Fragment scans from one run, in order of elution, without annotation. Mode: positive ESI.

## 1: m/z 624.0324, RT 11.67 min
[393.971, 3]
[415.973, 3]
[455.985, 4]
[475.991, 4]
[477.987, 8]
[540.005, 14]
[558.016, 4]
[622.029, 100]
[624.037, 4]

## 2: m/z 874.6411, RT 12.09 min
[111.111, 12]
[128.122, 12]
[135.117, 10]
[138.135, 13]
[155.008, 15]
[184.071, 36]
[208.004, 14]
[211.962, 12]
[265.243, 12]
[306.291, 12]
[312.950, 13]
[339.288, 13]
[340.190, 11]
[345.076, 11]
[352.285, 10]
[420.776, 12]
[432.794, 13]
[485.165, 12]
[536.771, 15]
[547.174, 17]
[621.136, 13]
[680.440, 12]
[687.631, 10]
[689.636, 100]
[690.636, 66]
[691.641, 35]
[692.638, 12]
[856.484, 12]

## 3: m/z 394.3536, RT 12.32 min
[106.067, 1]
[134.099, 18]
[135.102, 1]
[252.177, 1]
[322.260, 3]
[323.265, 5]
[324.268, 1]
[394.354, 100]

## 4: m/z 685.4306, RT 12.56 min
[135.079, 11]
[177.123, 10]
[180.884, 8]
[209.997, 7]
[251.071, 9]
[271.100, 12]
[284.816, 8]
[286.829, 8]
[300.284, 12]
[306.241, 8]
[319.183, 9]
[334.229, 11]
[373.233, 9]
[382.304, 11]
[439.223, 7]
[452.921, 7]
[455.089, 8]
[483.140, 8]
[496.305, 11]
[510.294, 7]
[556.428, 9]
[558.028, 9]
[603.533, 7]
[624.535, 13]
[683.306, 8]
[683.363, 8]
[683.815, 9]
[685.432, 100]

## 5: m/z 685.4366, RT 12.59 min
[151.012, 18]
[184.890, 13]
[247.123, 17]
[259.207, 14]
[284.819, 16]
[285.815, 13]
[298.274, 14]
[315.192, 16]
[321.244, 14]
[327.232, 17]
[343.127, 15]
[373.224, 15]
[381.288, 21]
[387.227, 14]
[387.376, 17]
[405.161, 21]
[438.101, 13]
[450.225, 15]
[450.322, 17]
[480.041, 15]
[583.734, 16]
[587.525, 16]
[639.264, 17]
[639.320, 16]
[671.113, 17]
[683.423, 45]
[683.457, 30]
[685.439, 100]

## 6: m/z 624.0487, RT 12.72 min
[393.981, 4]
[455.998, 4]
[476.007, 4]
[478.003, 5]
[540.022, 15]
[558.033, 4]
[622.046, 100]

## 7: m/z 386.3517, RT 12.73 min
[86.038, 7]
[97.068, 11]
[97.108, 13]
[101.072, 7]
[121.108, 7]
[152.988, 8]
[158.023, 11]
[159.119, 8]
[171.127, 9]
[192.190, 7]
[201.135, 8]
[229.087, 7]
[243.937, 8]
[251.150, 11]
[251.914, 8]
[257.185, 11]
[261.009, 9]
[287.117, 8]
[296.300, 9]
[311.311, 9]
[321.316, 10]
[338.347, 13]
[339.353, 14]
[371.330, 12]
[372.341, 9]
[373.252, 10]
[384.315, 10]
[386.353, 100]

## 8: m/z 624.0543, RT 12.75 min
[393.983, 6]
[413.988, 4]
[415.984, 3]
[455.999, 3]
[476.008, 5]
[478.002, 6]
[540.023, 16]
[558.033, 5]
[622.048, 100]

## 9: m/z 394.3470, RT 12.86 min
[106.066, 9]
[110.988, 6]
[118.986, 7]
[130.998, 7]
[134.097, 15]
[149.022, 8]
[151.110, 6]
[158.993, 6]
[161.096, 6]
[163.154, 6]
[170.992, 7]
[182.908, 7]
[183.026, 8]
[211.142, 7]
[213.038, 8]
[225.040, 7]
[233.097, 7]
[240.086, 6]
[261.155, 6]
[263.883, 8]
[281.166, 10]
[303.222, 6]
[309.180, 6]
[321.139, 6]
[322.247, 14]
[334.352, 6]
[346.210, 6]
[394.346, 100]

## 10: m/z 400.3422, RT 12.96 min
[117.954, 14]
[131.979, 6]
[133.057, 5]
[172.127, 11]
[175.108, 7]
[182.179, 5]
[190.895, 7]
[215.987, 6]
[232.155, 5]
[233.068, 7]
[245.166, 7]
[245.190, 5]
[251.127, 7]
[284.245, 6]
[291.681, 5]
[311.180, 8]
[318.140, 6]
[325.070, 7]
[327.184, 7]
[329.074, 7]
[335.284, 6]
[343.210, 7]
[368.112, 8]
[370.302, 5]
[385.368, 5]
[395.450, 6]
[397.437, 8]
[400.341, 100]

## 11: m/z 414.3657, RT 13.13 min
[116.048, 8]
[121.030, 7]
[126.000, 9]
[135.115, 9]
[142.159, 8]
[156.004, 7]
[164.986, 8]
[182.184, 7]
[213.051, 8]
[215.017, 7]
[217.118, 8]
[235.020, 9]
[244.169, 10]
[245.180, 14]
[300.171, 9]
[301.150, 14]
[325.206, 9]
[327.223, 8]
[329.403, 7]
[354.339, 10]
[385.327, 8]
[398.148, 9]
[402.112, 10]
[411.461, 9]
[412.286, 10]
[412.332, 7]
[412.405, 11]
[414.365, 100]

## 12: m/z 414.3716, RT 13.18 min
[116.055, 10]
[128.143, 15]
[140.077, 10]
[161.136, 8]
[190.907, 8]
[201.128, 10]
[204.042, 8]
[240.264, 10]
[262.180, 10]
[283.170, 9]
[295.176, 12]
[299.134, 21]
[303.194, 10]
[327.176, 9]
[327.221, 21]
[328.269, 10]
[345.226, 11]
[346.353, 12]
[350.926, 9]
[356.294, 11]
[366.294, 8]
[367.185, 8]
[399.341, 14]
[400.370, 10]
[412.064, 11]
[412.343, 10]
[412.411, 9]
[414.372, 100]

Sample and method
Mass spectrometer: maXis
Sample: method: organic extract, maXis; run type: blank
Title: Human dataset
